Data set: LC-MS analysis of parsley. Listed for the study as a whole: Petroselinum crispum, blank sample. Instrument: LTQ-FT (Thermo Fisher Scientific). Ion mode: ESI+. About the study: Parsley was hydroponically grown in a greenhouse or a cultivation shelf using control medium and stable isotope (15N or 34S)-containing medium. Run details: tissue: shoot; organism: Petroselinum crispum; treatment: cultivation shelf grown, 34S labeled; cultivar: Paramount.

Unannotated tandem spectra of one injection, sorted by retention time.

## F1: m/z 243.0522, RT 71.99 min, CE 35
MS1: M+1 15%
>50% | 215.076 / 225.136
20-50% | 187.195 / 201.135 / 202.014
5-20% | 136.917 / 144.953 / 147.194 / 149.055 / 161.175 / 173.075 / 183.117 / 197.119 / 223.959

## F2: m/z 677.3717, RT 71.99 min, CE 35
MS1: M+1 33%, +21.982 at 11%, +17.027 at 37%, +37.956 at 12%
>50% | 572.043 / 659.672 / 660.678
20-50% | 337.228 / 384.819 / 411.389 / 459.420 / 509.068 / 513.326 / 543.449 / 602.388 / 617.332 / 633.998 / 651.747

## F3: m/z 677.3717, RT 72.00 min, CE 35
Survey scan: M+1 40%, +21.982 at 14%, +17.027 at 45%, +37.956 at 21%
>50% | 645.233 / 659.090
20-50% | 469.202 / 543.285 / 569.206 / 627.492 / 641.329 / 650.278
5-20% | 429.138 / 514.788 / 521.770 / 619.381 / 653.041 / 659.771

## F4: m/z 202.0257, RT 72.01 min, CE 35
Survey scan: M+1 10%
>50% | 173.984
<5% | 145.992

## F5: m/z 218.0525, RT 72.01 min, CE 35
>50% | 201.972 / 203.078
5-20% | 172.999 / 173.966
<5% | 189.052 / 190.021

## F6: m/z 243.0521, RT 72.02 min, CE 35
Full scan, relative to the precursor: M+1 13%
>50% | 225.003
20-50% | 172.964 / 187.086 / 201.152 / 201.933 / 215.195
5-20% | 146.996 / 149.013 / 159.065 / 161.086 / 197.095 / 199.181 / 219.900 / 236.105

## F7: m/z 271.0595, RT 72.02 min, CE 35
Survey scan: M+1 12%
>50% | 152.938 / 253.172
5-20% | 145.011 / 202.931 / 211.047 / 225.028 / 225.785 / 229.105 / 229.962 / 243.113
<5% | 153.957 / 161.210 / 171.034 / 173.002

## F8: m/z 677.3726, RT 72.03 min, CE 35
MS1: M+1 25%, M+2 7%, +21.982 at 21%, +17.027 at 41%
>50% | 658.879 / 659.581
20-50% | 353.081 / 496.297 / 513.433 / 535.398 / 541.489 / 562.154 / 593.385 / 599.582 / 633.853 / 641.402 / 645.420
5-20% | 581.516

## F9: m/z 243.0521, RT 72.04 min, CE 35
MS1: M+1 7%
>50% | 225.165
20-50% | 197.152 / 201.944 / 215.072
5-20% | 108.957 / 135.082 / 145.096 / 147.024 / 158.970 / 173.161 / 187.185 / 200.012 / 207.191 / 214.165

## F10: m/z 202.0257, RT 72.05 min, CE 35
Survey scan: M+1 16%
>50% | 174.004
<5% | 146.013

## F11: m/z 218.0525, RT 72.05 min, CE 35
>50% | 202.009 / 202.985
5-20% | 173.023 / 174.125
<5% | 189.030 / 190.047

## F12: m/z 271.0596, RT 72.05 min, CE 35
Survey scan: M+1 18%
>50% | 152.995 / 253.197
20-50% | 225.180 / 229.071 / 243.143 / 252.243
5-20% | 118.973 / 121.086 / 147.071 / 197.138 / 201.081 / 203.140 / 215.275 / 230.123

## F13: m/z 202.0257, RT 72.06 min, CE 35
>50% | 174.004
<5% | 146.064

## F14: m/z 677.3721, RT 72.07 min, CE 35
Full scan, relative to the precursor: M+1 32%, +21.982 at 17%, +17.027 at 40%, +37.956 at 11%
>50% | 659.582
20-50% | 658.729
5-20% | 413.463 / 427.752 / 505.498 / 515.522 / 535.223 / 591.124 / 620.261 / 631.638 / 641.704 / 649.065 / 654.041 / 660.672

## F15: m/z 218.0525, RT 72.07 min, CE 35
>50% | 201.998
20-50% | 202.984
5-20% | 173.016 / 174.020
<5% | 117.060 / 189.070 / 190.076

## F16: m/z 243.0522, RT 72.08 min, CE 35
>50% | 225.088
20-50% | 202.102 / 215.179
5-20% | 109.028 / 145.170 / 155.070 / 159.033 / 161.057 / 165.104 / 172.938 / 183.109 / 187.082 / 197.094 / 221.816

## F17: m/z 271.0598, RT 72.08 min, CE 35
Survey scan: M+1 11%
>50% | 153.000 / 253.239
20-50% | 229.043 / 243.213
5-20% | 118.996 / 143.107 / 145.046 / 153.865 / 162.954 / 186.851 / 193.145 / 203.092 / 225.127 / 230.115

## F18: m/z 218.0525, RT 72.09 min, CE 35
>50% | 202.007 / 202.994
5-20% | 173.071 / 174.099
<5% | 145.082 / 189.099 / 190.087

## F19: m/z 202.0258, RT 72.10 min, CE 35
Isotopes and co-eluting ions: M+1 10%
>50% | 174.056
<5% | 146.040

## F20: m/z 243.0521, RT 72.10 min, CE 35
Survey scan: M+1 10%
>50% | 225.059
20-50% | 173.133 / 202.032 / 215.146
5-20% | 77.004 / 121.113 / 158.947 / 165.111 / 168.987 / 185.235 / 197.111 / 201.198 / 221.865 / 228.225

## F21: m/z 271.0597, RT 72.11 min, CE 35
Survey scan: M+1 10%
>50% | 153.025 / 253.092
20-50% | 225.133 / 229.199 / 242.975
5-20% | 143.095 / 145.011 / 156.968 / 203.208 / 211.156 / 213.235 / 215.031 / 230.070 / 252.281

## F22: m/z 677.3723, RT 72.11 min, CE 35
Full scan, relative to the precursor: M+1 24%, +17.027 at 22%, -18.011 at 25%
>50% | 659.172
20-50% | 645.413
5-20% | 353.296 / 439.462 / 444.884 / 518.008 / 522.753 / 525.822 / 547.469 / 557.460 / 604.930 / 617.433 / 636.120 / 641.478

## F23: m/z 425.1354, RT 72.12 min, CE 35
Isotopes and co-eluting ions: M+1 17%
>50% | 407.307
20-50% | 367.040 / 406.453
5-20% | 290.206 / 301.019 / 303.131 / 311.328 / 316.324 / 317.144 / 337.262 / 358.323 / 381.053 / 389.189 / 393.803

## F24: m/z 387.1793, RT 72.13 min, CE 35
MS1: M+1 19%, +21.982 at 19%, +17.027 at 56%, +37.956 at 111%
>50% | 201.112 / 281.087
20-50% | 118.980 / 126.953 / 263.009 / 265.180 / 369.350
5-20% | 137.087 / 145.079 / 203.072 / 233.023 / 245.013 / 327.125 / 368.422

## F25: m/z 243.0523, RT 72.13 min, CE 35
>50% | 215.141 / 225.093
20-50% | 148.806 / 187.122 / 201.021 / 201.909
5-20% | 119.025 / 133.147 / 158.986 / 168.994 / 171.056 / 183.134 / 197.180 / 198.884

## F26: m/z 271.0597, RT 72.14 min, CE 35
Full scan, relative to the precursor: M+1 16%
>50% | 153.026 / 253.086
20-50% | 225.082 / 229.087
5-20% | 119.016 / 120.984 / 143.075 / 145.034 / 156.988 / 171.056 / 203.122 / 211.170 / 229.976 / 243.090

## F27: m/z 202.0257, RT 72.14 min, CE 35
>50% | 173.965
<5% | 146.019

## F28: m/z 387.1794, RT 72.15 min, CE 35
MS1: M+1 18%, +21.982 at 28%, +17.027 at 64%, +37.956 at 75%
>50% | 201.113 / 263.000 / 281.100
20-50% | 118.961 / 127.039 / 265.137
5-20% | 137.072 / 145.041 / 203.210 / 233.136 / 245.087 / 327.235 / 355.183 / 369.367

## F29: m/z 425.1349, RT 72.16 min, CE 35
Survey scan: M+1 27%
>50% | 407.398
20-50% | 253.272 / 351.291 / 365.271 / 381.085 / 389.454 / 406.436
5-20% | 227.144 / 295.285 / 323.025 / 334.970 / 367.402 / 378.870 / 383.967

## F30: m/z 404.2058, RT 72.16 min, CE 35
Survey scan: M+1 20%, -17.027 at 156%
>50% | 387.243
5-20% | 341.336 / 376.106
<5% | 385.307

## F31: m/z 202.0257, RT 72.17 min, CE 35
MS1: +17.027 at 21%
>50% | 173.987
<5% | 146.078

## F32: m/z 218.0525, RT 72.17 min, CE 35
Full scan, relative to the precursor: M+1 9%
>50% | 201.984
20-50% | 202.984
5-20% | 173.034 / 174.141
<5% | 189.033

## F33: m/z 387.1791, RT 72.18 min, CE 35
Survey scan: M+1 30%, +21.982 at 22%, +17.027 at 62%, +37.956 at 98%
>50% | 201.085 / 281.151
20-50% | 119.019 / 126.926 / 233.003 / 263.030 / 265.085
5-20% | 137.071 / 144.936 / 203.039 / 245.050 / 368.705 / 369.336
<5% | 355.063

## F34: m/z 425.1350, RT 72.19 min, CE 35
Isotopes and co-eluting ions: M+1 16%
>50% | 406.348 / 407.472
20-50% | 290.262 / 343.384 / 383.806 / 409.259 / 415.470
5-20% | 191.102 / 281.164 / 291.365 / 298.228 / 305.041 / 364.382 / 367.256

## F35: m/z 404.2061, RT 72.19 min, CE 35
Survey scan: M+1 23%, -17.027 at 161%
>50% | 387.161
<5% | 376.306 / 385.211

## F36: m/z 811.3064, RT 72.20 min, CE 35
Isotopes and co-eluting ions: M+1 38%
>50% | 690.988 / 765.075 / 793.362
20-50% | 271.044 / 478.672 / 662.424 / 667.465 / 744.618 / 755.483 / 757.534 / 764.168 / 787.516 / 799.500 / 801.298

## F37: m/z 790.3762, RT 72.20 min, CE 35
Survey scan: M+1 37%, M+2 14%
>50% | 647.518 / 653.292 / 757.290 / 772.473
20-50% | 363.360 / 382.123 / 628.334 / 629.032 / 655.918 / 689.758 / 729.694 / 758.492 / 761.045 / 763.093

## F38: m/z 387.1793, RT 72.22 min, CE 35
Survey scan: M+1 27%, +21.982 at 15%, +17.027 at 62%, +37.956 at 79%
>50% | 201.089 / 281.097
20-50% | 119.073 / 126.987 / 263.032 / 265.169 / 369.351
5-20% | 137.063 / 144.960 / 203.024 / 233.028 / 245.071
<5% | 172.981 / 327.065

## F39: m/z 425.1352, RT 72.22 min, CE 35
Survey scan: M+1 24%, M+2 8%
>50% | 407.333
20-50% | 350.373 / 365.124 / 406.170 / 415.448
5-20% | 185.232 / 195.155 / 222.220 / 288.953 / 351.190 / 361.067 / 364.284 / 389.091 / 397.301

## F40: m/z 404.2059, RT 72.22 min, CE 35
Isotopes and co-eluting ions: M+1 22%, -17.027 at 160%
>50% | 387.066
<5% | 376.193 / 385.311

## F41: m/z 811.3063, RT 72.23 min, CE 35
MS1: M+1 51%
>50% | 483.336 / 658.525 / 701.181 / 721.317 / 774.754 / 792.586
20-50% | 265.995 / 329.213 / 535.591 / 589.642 / 639.087 / 775.485 / 779.662 / 793.515

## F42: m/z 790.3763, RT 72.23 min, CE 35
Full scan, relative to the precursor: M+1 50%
>50% | 648.640 / 757.529 / 758.569 / 771.963
20-50% | 345.183 / 469.555 / 542.654 / 613.232 / 616.653 / 647.532 / 655.789 / 710.914 / 721.603 / 775.593

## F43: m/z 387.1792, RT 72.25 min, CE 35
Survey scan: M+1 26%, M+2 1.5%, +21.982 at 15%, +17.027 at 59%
>50% | 201.035 / 263.004 / 281.056
20-50% | 118.905 / 127.016 / 265.212
5-20% | 137.027 / 145.009 / 232.973 / 245.103 / 327.125 / 369.304
<5% | 186.047 / 355.121

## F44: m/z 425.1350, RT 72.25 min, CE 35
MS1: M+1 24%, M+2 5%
>50% | 407.392
20-50% | 186.793 / 241.256 / 291.092 / 295.237 / 302.279 / 310.883 / 364.730 / 415.174
5-20% | 285.218 / 326.176 / 353.392 / 379.350 / 415.779

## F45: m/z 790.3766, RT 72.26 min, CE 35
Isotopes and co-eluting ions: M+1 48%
>50% | 450.421 / 630.310 / 648.812 / 691.706 / 715.571 / 724.846 / 746.177 / 772.515
20-50% | 497.469 / 610.721 / 625.543 / 662.053 / 700.155 / 757.959

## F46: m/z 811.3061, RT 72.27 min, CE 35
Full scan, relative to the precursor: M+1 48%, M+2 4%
>50% | 793.028
20-50% | 460.384 / 515.262 / 531.349 / 573.184 / 665.441 / 728.634 / 760.891 / 778.770 / 779.488 / 781.566 / 783.817
5-20% | 764.451 / 768.674

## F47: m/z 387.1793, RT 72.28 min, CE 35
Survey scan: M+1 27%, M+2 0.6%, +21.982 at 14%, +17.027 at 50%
>50% | 263.103 / 281.040
20-50% | 118.993 / 127.026 / 201.023 / 265.163
5-20% | 136.984 / 144.958 / 233.043 / 244.968 / 369.170
<5% | 203.017 / 223.092 / 326.862

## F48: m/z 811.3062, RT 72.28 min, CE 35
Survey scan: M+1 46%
>50% | 271.241 / 468.172 / 587.062 / 641.499 / 779.345 / 787.395 / 793.005
20-50% | 425.143 / 475.318 / 564.588 / 593.175 / 674.313 / 793.640 / 794.493

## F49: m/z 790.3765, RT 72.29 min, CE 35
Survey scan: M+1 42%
>50% | 558.741 / 647.521 / 689.557 / 745.857 / 757.623 / 771.408 / 772.558
20-50% | 272.292 / 300.222 / 478.045 / 508.076 / 615.642 / 637.584 / 754.460

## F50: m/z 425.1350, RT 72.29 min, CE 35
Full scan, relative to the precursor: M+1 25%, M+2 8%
>50% | 365.094 / 406.369 / 407.222
20-50% | 317.188 / 378.101 / 379.294 / 416.349
5-20% | 222.189 / 281.693 / 302.304 / 309.121 / 335.240 / 383.210 / 410.453

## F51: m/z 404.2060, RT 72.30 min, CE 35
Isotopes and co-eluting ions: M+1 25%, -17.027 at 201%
>50% | 387.061

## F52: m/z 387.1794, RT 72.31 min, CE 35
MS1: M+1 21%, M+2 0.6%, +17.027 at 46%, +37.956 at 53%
>50% | 263.070 / 281.077
20-50% | 119.024 / 126.948 / 201.075 / 265.186
5-20% | 137.047 / 145.046 / 232.964 / 245.041 / 369.081
<5% | 203.095 / 223.166 / 327.261

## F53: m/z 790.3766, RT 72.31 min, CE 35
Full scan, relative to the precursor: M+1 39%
>50% | 563.875 / 604.782 / 656.559 / 675.100 / 697.588 / 757.781 / 766.743 / 768.765
20-50% | 305.309 / 400.244 / 558.298 / 647.755 / 771.788 / 772.683

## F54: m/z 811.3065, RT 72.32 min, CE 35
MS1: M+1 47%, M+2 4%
>50% | 792.392
20-50% | 373.104 / 407.383 / 425.240 / 653.056 / 659.385 / 752.086
5-20% | 491.692 / 567.633 / 592.759 / 675.977 / 695.717 / 793.510 / 795.474

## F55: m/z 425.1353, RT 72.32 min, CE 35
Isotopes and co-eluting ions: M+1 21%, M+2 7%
>50% | 365.295 / 405.953 / 407.255
20-50% | 290.095 / 305.180 / 316.151 / 321.145 / 337.145 / 360.915 / 363.884 / 371.400 / 384.306 / 393.323
5-20% | 161.857

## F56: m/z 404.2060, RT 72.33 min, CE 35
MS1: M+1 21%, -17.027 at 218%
>50% | 387.065

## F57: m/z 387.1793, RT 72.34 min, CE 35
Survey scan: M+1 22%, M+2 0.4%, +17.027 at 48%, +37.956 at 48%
>50% | 263.068 / 281.090
20-50% | 119.032 / 126.936 / 201.107 / 265.141
5-20% | 136.994 / 144.896 / 203.062 / 233.008 / 244.991 / 369.203
<5% | 185.072 / 223.077

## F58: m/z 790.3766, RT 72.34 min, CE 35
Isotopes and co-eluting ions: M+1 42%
>50% | 401.653 / 492.515 / 647.452 / 771.715
20-50% | 463.056 / 574.118 / 599.326 / 610.426 / 648.746 / 654.416 / 655.934 / 726.517 / 750.666 / 775.964

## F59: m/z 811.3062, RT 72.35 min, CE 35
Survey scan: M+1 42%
>50% | 792.732
20-50% | 425.501 / 464.466 / 594.851 / 639.359 / 648.109 / 721.820 / 776.781 / 778.675 / 789.266
5-20% | 502.140 / 711.770 / 713.775 / 718.812

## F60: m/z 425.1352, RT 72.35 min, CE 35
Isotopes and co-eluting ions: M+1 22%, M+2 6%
>50% | 406.256 / 407.241
20-50% | 145.044 / 219.196 / 237.142 / 305.277 / 321.182 / 380.439 / 408.422
5-20% | 271.194 / 324.102 / 365.829 / 367.151 / 388.255
